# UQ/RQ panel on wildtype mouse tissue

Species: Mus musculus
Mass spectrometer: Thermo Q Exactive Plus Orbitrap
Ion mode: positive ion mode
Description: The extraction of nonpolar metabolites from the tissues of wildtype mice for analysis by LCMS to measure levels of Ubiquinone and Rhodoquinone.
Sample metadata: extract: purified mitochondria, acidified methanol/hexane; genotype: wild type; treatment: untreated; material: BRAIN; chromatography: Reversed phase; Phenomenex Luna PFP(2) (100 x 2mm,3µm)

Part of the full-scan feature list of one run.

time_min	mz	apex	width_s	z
4.92	699.598	4.4e4	5	-
4.92	820.717	3.2e4	2	-
4.93	959.754	1.1e5	6	1
4.93	954.800	1.0e5	7	1
4.93	752.522	1.0e5	3	-
4.93	928.777	7.8e4	3	-
4.93	933.735	7.4e4	4	-
4.93	985.772	7.3e4	7	1
4.93	795.694	4.8e4	4	-
4.93	964.814	4.8e4	4	-
4.93	899.739	3.2e4	2	-
4.94	980.821	6.4e4	6	1
4.94	656.604	6.3e4	7	1
4.94	836.547	5.5e4	43	-
4.95	604.527	1.0e5	7	1
4.95	652.639	1.0e5	22	1
4.95	636.630	9.4e4	10	-
4.95	629.599	4.7e4	4	-
4.95	894.755	3.8e4	7	-
4.95	669.420	3.2e4	6	-
4.96	642.512	4.0e4	5	-
4.96	857.712	3.6e4	9	-
4.96	876.646	3.4e4	9	-
4.96	667.637	3.4e4	4	-
4.97	940.744	6.1e4	4	-
4.97	789.629	6.0e4	7	1
4.97	941.735	5.3e4	7	-
4.97	785.681	5.3e4	6	-
4.97	864.271	4.2e4	4	-
4.97	866.273	3.4e4	3	-
4.98	895.685	1.3e5	2	1
4.98	897.721	5.6e4	6	-
4.98	862.725	3.6e4	6	-
4.99	969.776	6.3e4	6	1
4.99	752.663	5.3e4	6	1
4.99	718.664	5.2e4	6	-
4.99	727.628	5.1e4	6	-
5.00	849.671	1.4e5	11	-
5.00	938.802	1.4e5	6	1
5.00	943.762	9.5e4	7	1
5.00	750.405	9.3e4	4	1
5.00	964.832	7.8e4	8	1
5.00	878.749	7.6e4	10	-
5.00	731.580	6.1e4	6	-
5.00	736.682	5.5e4	12	1
5.00	647.456	5.4e4	4	-
5.00	692.657	5.1e4	20	-
5.00	928.754	5.1e4	2	-
5.00	844.730	4.7e4	9	1
5.00	977.723	4.7e4	9	2
5.00	871.739	4.1e4	15	-
5.00	780.714	4.1e4	20	-
5.01	604.523	1.1e5	14	-
5.01	943.754	1.0e5	8	1
5.01	909.717	8.6e4	10	-
5.01	930.773	7.6e4	12	-
5.01	640.585	6.4e4	4	1
5.01	883.708	5.8e4	7	-
5.01	783.577	5.5e4	25	-
5.01	757.586	5.3e4	3	1
5.01	661.502	4.2e4	7	-
5.01	708.664	4.2e4	16	1
5.01	874.738	3.4e4	6	-
5.01	885.737	3.3e4	9	-
5.02	935.725	6.9e4	9	1
5.02	664.648	5.1e4	15	-
5.02	955.737	5.0e4	6	1
5.02	678.643	4.8e4	6	1
5.02	754.550	3.5e4	10	-
5.02	722.670	3.4e4	14	-
5.02	776.699	3.3e4	7	1
5.03	620.439	1.4e5	295	-
5.03	746.566	1.2e5	19	-
5.03	631.112	9.9e4	4	1
5.03	742.524	9.3e4	5	1
5.03	904.766	9.3e4	11	1
5.03	910.719	8.4e4	6	1
5.03	726.629	7.6e4	7	-
5.03	693.677	7.4e4	4	1
5.03	824.668	7.2e4	8	-
5.03	955.722	6.9e4	6	1
5.03	766.535	6.7e4	40	-
5.03	764.716	5.7e4	12	-
5.03	902.710	5.6e4	7	-
5.03	926.756	4.8e4	6	-
5.03	869.726	4.5e4	11	1
5.03	687.597	4.5e4	5	-
5.03	738.504	4.5e4	7	-
5.03	861.471	4.0e4	7	-
5.03	600.615	4.0e4	16	-
5.03	950.815	4.0e4	16	-
5.03	673.631	3.9e4	5	-
5.03	920.709	3.9e4	4	-
5.03	687.397	3.9e4	34	-
5.03	628.604	3.8e4	49	-
5.03	906.804	3.8e4	9	-
5.03	669.425	3.7e4	10	1
5.03	841.726	3.7e4	6	-
5.03	786.604	3.7e4	7	-
5.03	879.578	3.6e4	2	-
5.03	658.505	3.6e4	44	-
5.03	654.643	3.5e4	8	-
5.03	887.737	3.5e4	3	-
5.03	642.505	3.5e4	36	-
5.03	775.563	3.3e4	4	-
5.03	818.724	3.3e4	7	1
5.04	741.524	1.1e5	4	-
5.04	686.584	1.0e5	5	-
5.04	740.523	6.5e4	6	-
5.04	825.670	6.5e4	5	-
5.04	751.545	5.3e4	9	-
5.04	774.446	4.9e4	4	1
5.04	648.405	4.8e4	4	-
5.04	753.521	4.3e4	10	-
5.04	972.756	3.8e4	4	1
5.04	687.392	3.7e4	15	-
5.04	713.444	3.3e4	32	-
5.04	956.218	3.2e4	6	-
5.05	642.604	7.4e4	4	1
5.05	817.459	7.2e4	38	1
5.05	729.565	4.8e4	13	-
5.05	762.589	4.7e4	12	-
5.05	648.856	4.2e4	6	1
5.05	788.639	3.9e4	52	-
5.05	801.480	3.5e4	5	1
5.06	798.635	1.2e5	4	1
5.06	674.633	1.1e5	6	1
5.06	820.723	6.0e4	6	-
5.06	787.582	5.1e4	6	-
5.06	858.674	4.0e4	9	-
5.06	857.697	3.9e4	5	-
5.06	879.770	3.6e4	10	-
5.07	768.676	8.2e4	5	1
5.07	962.795	6.1e4	7	1
5.07	801.671	5.7e4	13	-
5.07	856.704	3.9e4	4	-
5.07	923.785	3.8e4	22	1
5.07	854.718	3.3e4	12	-
5.08	936.781	7.7e4	4	1
5.08	910.740	7.2e4	4	-
5.08	883.700	6.6e4	10	-
5.08	942.756	4.6e4	14	-
5.08	915.734	4.1e4	5	-
5.08	842.700	4.0e4	14	-
5.08	948.782	4.0e4	7	-
5.09	644.601	8.9e4	6	1
5.09	732.677	4.8e4	5	1
5.09	646.619	3.6e4	22	-
5.09	968.755	3.2e4	7	-
5.10	891.677	4.5e4	11	1
5.10	774.434	3.7e4	4	-
5.10	784.691	3.2e4	4	-
5.12	815.681	6.9e4	13	-
5.12	922.765	4.8e4	14	-
5.12	886.738	4.4e4	9	-
5.12	933.683	3.5e4	9	-
5.13	770.671	4.8e4	2	-
5.13	775.589	3.3e4	4	-
5.14	896.737	5.7e4	12	-
5.14	897.737	5.5e4	12	-
5.14	860.683	5.2e4	3	1
5.15	752.522	8.7e4	273	-
5.15	698.561	6.7e4	2	-
5.15	786.620	4.1e4	6	-
5.15	664.645	3.5e4	2	-
5.16	884.717	1.1e5	5	1
5.16	913.743	6.1e4	17	-
5.16	869.704	5.7e4	6	-
5.16	774.448	3.4e4	5	-
5.17	867.682	1.4e5	4	1
5.17	838.675	1.1e5	5	1
5.17	792.542	5.8e4	7	-
5.17	833.684	5.2e4	14	-
5.17	837.673	3.8e4	7	-
5.17	840.705	3.7e4	3	-
5.17	858.696	3.6e4	7	-
5.18	916.697	6.0e4	7	-
5.18	688.641	5.0e4	5	1
5.18	750.524	4.6e4	47	-
5.18	920.711	3.8e4	8	-
5.19	644.628	1.3e5	6	-
5.19	663.631	1.1e5	4	1
5.19	744.585	6.1e4	4	1
5.19	750.723	3.5e4	12	1
5.20	911.733	1.2e5	12	-
5.20	893.716	9.6e4	6	1
5.20	888.778	7.4e4	6	1
5.20	919.725	7.1e4	7	-
5.20	879.755	6.2e4	4	-
5.20	862.773	5.7e4	4	-
5.20	876.738	5.3e4	4	1
5.20	841.697	5.3e4	12	-
5.20	910.746	5.0e4	7	-
5.20	861.474	3.5e4	6	-
5.20	706.667	3.3e4	15	-
5.21	902.740	1.0e5	7	1
5.21	912.750	1.0e5	23	-
5.21	932.796	9.3e4	12	-
5.21	880.770	8.6e4	10	-
5.21	853.734	7.4e4	7	1
5.21	915.780	4.2e4	6	-
5.21	611.617	4.1e4	7	-
5.21	808.569	3.6e4	10	-
5.21	786.605	3.4e4	4	-
5.22	928.750	8.7e4	12	1
5.22	907.780	5.2e4	4	-
5.22	672.520	4.8e4	51	-
5.22	777.574	3.9e4	7	-
5.23	874.771	3.2e4	13	-
5.24	882.697	9.5e4	2	-
5.24	940.740	7.8e4	2	1
5.24	966.754	7.5e4	5	-
5.24	658.612	7.0e4	6	-
5.24	967.773	5.1e4	2	-
5.24	659.614	4.9e4	7	-
5.24	945.732	4.3e4	7	1
5.24	933.701	4.2e4	3	-
5.24	861.674	3.5e4	3	-
5.25	807.573	6.0e4	6	-
5.25	924.767	4.5e4	15	-
5.28	937.748	7.6e4	13	1
5.28	799.648	7.3e4	7	-
5.28	631.551	6.6e4	6	-
5.28	801.670	5.4e4	10	-
5.29	794.694	1.2e5	7	1
5.29	810.688	9.0e4	21	1
5.29	907.795	8.4e4	6	1
5.29	773.633	6.2e4	7	-
5.29	901.737	4.4e4	10	-
5.29	992.753	3.9e4	7	-
5.29	925.750	3.8e4	6	-
5.29	871.743	3.7e4	11	-
5.29	793.550	3.5e4	12	-
5.30	906.781	1.4e5	12	-
5.30	768.672	1.1e5	7	1
5.30	620.631	1.1e5	6	1
5.30	898.749	4.9e4	7	-
5.30	970.756	4.7e4	12	-
5.30	926.758	4.7e4	12	-
5.30	933.818	4.3e4	6	-
5.30	838.715	4.2e4	4	-
5.30	908.795	4.1e4	12	-
5.30	934.820	4.1e4	5	-
5.31	813.709	7.6e4	16	-
5.31	645.623	3.3e4	4	-
5.31	852.675	3.3e4	14	-
5.32	880.761	7.1e4	4	-
5.32	680.659	5.2e4	13	1
5.33	944.741	9.1e4	10	1
5.33	886.744	5.8e4	5	-
5.33	738.515	3.9e4	20	-
5.33	655.600	3.8e4	7	1
5.33	950.754	3.3e4	4	-
5.34	604.613	4.0e4	28	-
5.34	927.752	3.2e4	4	-
5.34	812.519	3.2e4	30	1
5.35	666.698	7.5e4	6	-
5.35	819.581	4.7e4	33	-
5.35	678.677	3.6e4	18	1
5.36	686.401	8.1e4	100	-
5.36	676.663	6.9e4	7	-
5.36	792.546	6.6e4	5	-
5.36	777.568	4.4e4	52	-
5.36	769.685	4.1e4	4	-
5.36	840.539	4.1e4	11	-
5.36	754.559	3.9e4	10	1
5.36	720.683	3.2e4	9	1
5.40	705.131	6.1e4	6	1
5.40	813.690	4.5e4	3	-
5.41	921.742	7.3e4	8	-
5.41	840.694	7.0e4	7	1
5.41	815.684	5.5e4	17	-
5.42	814.527	5.8e4	25	1
5.42	672.627	5.5e4	7	1
5.42	747.567	5.4e4	12	-
5.43	891.705	8.9e4	2	-
5.43	843.710	8.0e4	6	-
5.43	916.803	7.0e4	9	-
5.43	865.675	6.9e4	5	-
5.43	918.725	5.3e4	4	-
5.43	726.596	5.1e4	4	-
5.43	844.726	3.5e4	9	1
5.44	886.752	1.3e5	6	1
5.44	647.421	1.3e5	4	1
5.44	890.785	1.1e5	8	-
5.44	930.778	1.1e5	7	1
5.44	917.708	8.7e4	6	1
5.44	935.716	6.8e4	7	-
5.44	860.743	6.6e4	5	1
5.44	864.788	5.9e4	2	-
5.44	623.378	5.2e4	4	1
5.44	679.463	4.7e4	2	-
5.44	840.531	4.6e4	5	-
5.44	915.786	4.4e4	9	-
5.44	939.768	4.2e4	10	-
5.44	862.768	3.9e4	12	-
5.44	978.717	3.9e4	7	1
5.44	754.571	3.8e4	55	-
5.44	867.695	3.4e4	4	-
5.45	909.707	1.1e5	6	1
5.45	855.746	9.1e4	7	1
5.45	913.760	8.4e4	12	-
5.45	881.774	5.8e4	17	1
5.45	922.746	5.4e4	9	-
5.45	813.703	4.4e4	6	-
5.45	756.561	3.7e4	114	-
5.45	762.596	3.6e4	20	-
5.46	797.583	1.2e5	27	-
5.46	940.786	4.7e4	14	1
5.46	830.733	3.6e4	6	-
5.46	658.636	3.5e4	5	1
5.47	878.751	9.6e4	4	1
5.47	883.699	7.0e4	4	-
5.47	611.617	3.8e4	10	-
5.47	936.714	3.7e4	14	-
5.48	835.578	3.8e4	26	-
5.48	774.428	3.7e4	44	-
5.48	791.535	3.2e4	22	-
5.49	876.799	6.4e4	6	1
5.49	926.765	6.4e4	9	-
5.49	744.675	4.5e4	4	1
5.49	957.730	3.5e4	7	1
5.50	994.790	7.8e4	4	1
5.50	996.802	6.1e4	5	1
5.50	898.759	5.8e4	9	1
5.50	908.809	4.9e4	7	-
5.50	934.826	4.8e4	9	-
5.50	952.781	4.7e4	5	1
5.50	808.550	4.5e4	23	-
5.50	833.674	3.7e4	7	-
5.50	614.486	3.4e4	64	-
5.51	989.699	1.4e5	4	1
5.51	610.616	8.1e4	8	-
5.51	621.445	5.2e4	277	-
5.51	865.692	4.0e4	4	-
5.51	655.495	3.9e4	10	-
5.51	790.537	3.3e4	30	-
5.52	972.772	1.1e5	7	-
5.52	631.637	5.7e4	42	-
5.52	977.722	5.1e4	9	-
5.52	927.769	4.7e4	12	1
5.52	793.556	3.5e4	50	-
5.52	883.713	3.4e4	7	-
5.53	901.755	3.6e4	20	-
5.53	978.712	3.3e4	9	-
5.56	811.720	3.9e4	4	-
5.57	747.578	5.5e4	15	-
5.57	648.637	3.8e4	5	-
5.61	797.613	1.3e5	4	-
5.62	840.700	4.5e4	10	-
5.63	906.727	6.3e4	5	-
5.63	841.695	4.7e4	9	-
5.63	907.745	4.5e4	5	-
5.63	645.492	3.2e4	10	-
5.64	835.565	7.1e4	13	-
5.64	750.538	3.5e4	6	-
5.66	815.525	3.4e4	36	-
5.67	615.622	6.9e4	7	-
5.67	622.650	5.9e4	7	1
5.67	852.671	3.3e4	7	-
5.67	648.632	3.2e4	36	-
5.69	842.705	5.4e4	16	-
5.69	836.550	4.0e4	23	-
5.70	817.470	5.5e4	11	-
5.71	809.584	3.9e4	6	-
5.71	890.638	3.9e4	10	-
5.71	924.787	3.3e4	12	-
5.72	970.789	1.4e5	6	1
5.72	949.726	8.2e4	6	1
5.72	975.740	3.5e4	9	-
5.73	965.697	6.5e4	5	-
5.74	897.754	1.4e5	7	1
5.74	919.726	1.1e5	7	1
5.74	914.785	9.7e4	7	1
5.74	916.803	7.7e4	7	1
5.74	810.554	6.2e4	54	-
5.74	622.637	6.1e4	8	-
5.74	808.566	5.1e4	5	-
5.74	753.531	4.0e4	52	-
5.74	679.486	3.7e4	69	-
5.74	942.820	3.6e4	7	1
5.74	909.685	3.2e4	4	-
5.75	918.822	4.8e4	6	-
5.76	867.703	8.8e4	6	-
5.76	845.728	8.6e4	5	1
5.76	862.762	7.5e4	6	1
5.76	662.685	5.3e4	5	1
5.76	834.600	4.0e4	3	-
5.76	932.793	3.8e4	7	1
5.77	868.725	6.8e4	10	-
5.77	662.681	5.2e4	4	1
5.77	614.482	3.2e4	5	-
5.78	621.631	9.4e4	10	-
5.78	647.419	4.7e4	6	1
5.78	675.664	3.5e4	7	-
5.78	937.736	3.3e4	9	1
5.79	692.696	7.7e4	7	1
5.79	697.650	5.1e4	16	-
5.81	658.508	3.5e4	20	-
5.84	856.730	5.1e4	11	1
